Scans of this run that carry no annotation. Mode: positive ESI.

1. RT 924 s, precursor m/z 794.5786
strong (>30%): 86.098 184.076
medium (5-30%): 60.083 71.075 125.002 146.984
weak (<5%): 98.986 104.109

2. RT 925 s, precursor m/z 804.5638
strong (>30%): 804.563
medium (5-30%): 86.098 146.984 184.076
weak (<5%): 55.056 56.051 57.072 67.056 71.075 71.087 79.056 81.072 83.088 91.056 93.072 95.087 105.072 109.103 119.088 125.002 313.279 621.494

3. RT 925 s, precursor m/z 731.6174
strong (>30%): 86.098 184.076 731.619
medium (5-30%): 60.083 125.002
weak (<5%): 71.075

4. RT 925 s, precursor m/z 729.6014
strong (>30%): 86.098 184.076 729.603
medium (5-30%): 60.083 125.002
weak (<5%): 71.075

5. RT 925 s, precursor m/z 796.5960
strong (>30%): 86.098 184.076
medium (5-30%): 60.083 71.075 125.002
weak (<5%): 98.986 146.984 185.080

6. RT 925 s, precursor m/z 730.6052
strong (>30%): 86.098 184.076 730.614
medium (5-30%): 60.083 125.002 185.080
weak (<5%): 71.075 87.102 98.986

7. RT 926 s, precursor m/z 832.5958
strong (>30%): 86.098 184.076 832.595
medium (5-30%): 71.075 125.002 146.984
weak (<5%): 57.072 60.083 67.056 71.087 79.056 81.072 85.103 91.056 93.072 95.088 98.986 105.072 109.103 119.088 341.310 649.526

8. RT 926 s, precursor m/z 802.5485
strong (>30%): 802.548
medium (5-30%): 57.072 71.075 86.098 91.056 146.984 184.076
weak (<5%): 55.056 67.056 69.072 71.087 79.056 81.072 85.103 93.072 95.088 105.072 117.072 125.002 131.088 313.279 619.478

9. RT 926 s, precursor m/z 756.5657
strong (>30%): 86.098 184.076 756.565
medium (5-30%): 60.083 125.002
weak (<5%): 71.075 98.986

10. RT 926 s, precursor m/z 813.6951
strong (>30%): 86.098 184.076
medium (5-30%): 60.083 125.002 185.080
weak (<5%): 71.075 87.102 98.986 186.081

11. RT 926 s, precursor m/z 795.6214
strong (>30%): 86.098 184.076 795.618
medium (5-30%): 60.083 71.075 125.002 146.984 185.080
weak (<5%): 87.102 104.109 780.562

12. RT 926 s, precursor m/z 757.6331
strong (>30%): 86.098 184.076
medium (5-30%): 60.083 125.002 185.080
weak (<5%): 71.075 98.986

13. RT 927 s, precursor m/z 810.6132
strong (>30%): 86.098 184.076 810.612
medium (5-30%): 60.083 125.002
weak (<5%): 71.075 98.986

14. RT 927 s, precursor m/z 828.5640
strong (>30%): 828.563
medium (5-30%): 67.056 71.075 81.072 86.098 91.056 146.984 184.076
weak (<5%): 55.056 56.051 57.072 71.087 79.056 85.103 93.072 95.088 105.072 109.103 119.088 125.002 131.087 645.496

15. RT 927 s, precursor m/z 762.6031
strong (>30%): 86.098 184.076 762.604
medium (5-30%): 60.083 87.102 125.002 185.080 186.081
weak (<5%): 71.075 98.986

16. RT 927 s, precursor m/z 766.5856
strong (>30%): 86.098 184.076 766.585
medium (5-30%): 60.083 71.075 125.002
weak (<5%): 98.986

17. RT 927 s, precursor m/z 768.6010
strong (>30%): 86.098 184.076 768.596
medium (5-30%): 60.083 125.002 627.544
weak (<5%): 57.072 71.075 98.986 104.109 185.080

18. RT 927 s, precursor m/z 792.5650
strong (>30%): 86.098 184.076
medium (5-30%): 60.083 125.002 651.544
weak (<5%): 57.072 71.075 91.056 98.986 146.984 780.565

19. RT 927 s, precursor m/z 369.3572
strong (>30%): 369.357
medium (5-30%): 67.056 69.072 81.072 83.088 93.072 95.088 105.072 107.088 109.103 119.088 121.103 123.119 133.104 135.119 147.119 149.135 161.135 175.151
weak (<5%): 55.056 57.072 71.087

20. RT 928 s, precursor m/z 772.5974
strong (>30%): 86.098 184.076 772.598
medium (5-30%): 60.083 125.002
weak (<5%): 71.075 98.986

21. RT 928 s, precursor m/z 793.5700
strong (>30%): 86.098 184.076
medium (5-30%): 60.083 71.075 125.002 146.984 185.080 652.548 780.564
weak (<5%): 57.072 67.056 81.072 87.102 91.056 95.088 98.986 758.581 781.567 782.577

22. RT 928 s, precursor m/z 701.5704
strong (>30%): 86.098 184.076 701.570
medium (5-30%): 60.083 125.002
weak (<5%): 71.075

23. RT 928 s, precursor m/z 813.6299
strong (>30%): 86.098 184.076
medium (5-30%): 60.083 125.002 185.080
weak (<5%): 71.075 87.102 98.986 186.081

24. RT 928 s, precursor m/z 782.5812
strong (>30%): 86.098 184.076 782.580
medium (5-30%): 60.083 125.002
weak (<5%): 71.075 98.986 146.984

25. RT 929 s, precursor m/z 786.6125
strong (>30%): 86.098 184.076 786.610
medium (5-30%): 60.083 125.002
weak (<5%): 71.075 98.986 185.080

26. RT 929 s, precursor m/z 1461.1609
strong (>30%): 86.098 184.076
medium (5-30%): 60.083 71.075 98.986 125.002 1461.161
weak (<5%): 104.109

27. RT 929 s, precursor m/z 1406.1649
strong (>30%): 86.098 184.076
medium (5-30%): 60.083 71.075 125.002 1406.165
weak (<5%): 98.986 104.109

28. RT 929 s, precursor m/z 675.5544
strong (>30%): 86.098 184.076 675.554
medium (5-30%): 60.083 125.002
weak (<5%): 71.075

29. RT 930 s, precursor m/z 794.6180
strong (>30%): 86.098 184.076 794.615
medium (5-30%): 60.083 125.002
weak (<5%): 71.075 98.986 146.984

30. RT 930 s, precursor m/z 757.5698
strong (>30%): 86.098 184.076
medium (5-30%): 60.083 125.002 185.080 757.572
weak (<5%): 71.075 98.986 104.109

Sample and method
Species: Homo sapiens
Study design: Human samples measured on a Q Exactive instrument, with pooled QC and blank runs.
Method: Q Exactive
Data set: data grenoble-08-06-2020-blabla
Accession: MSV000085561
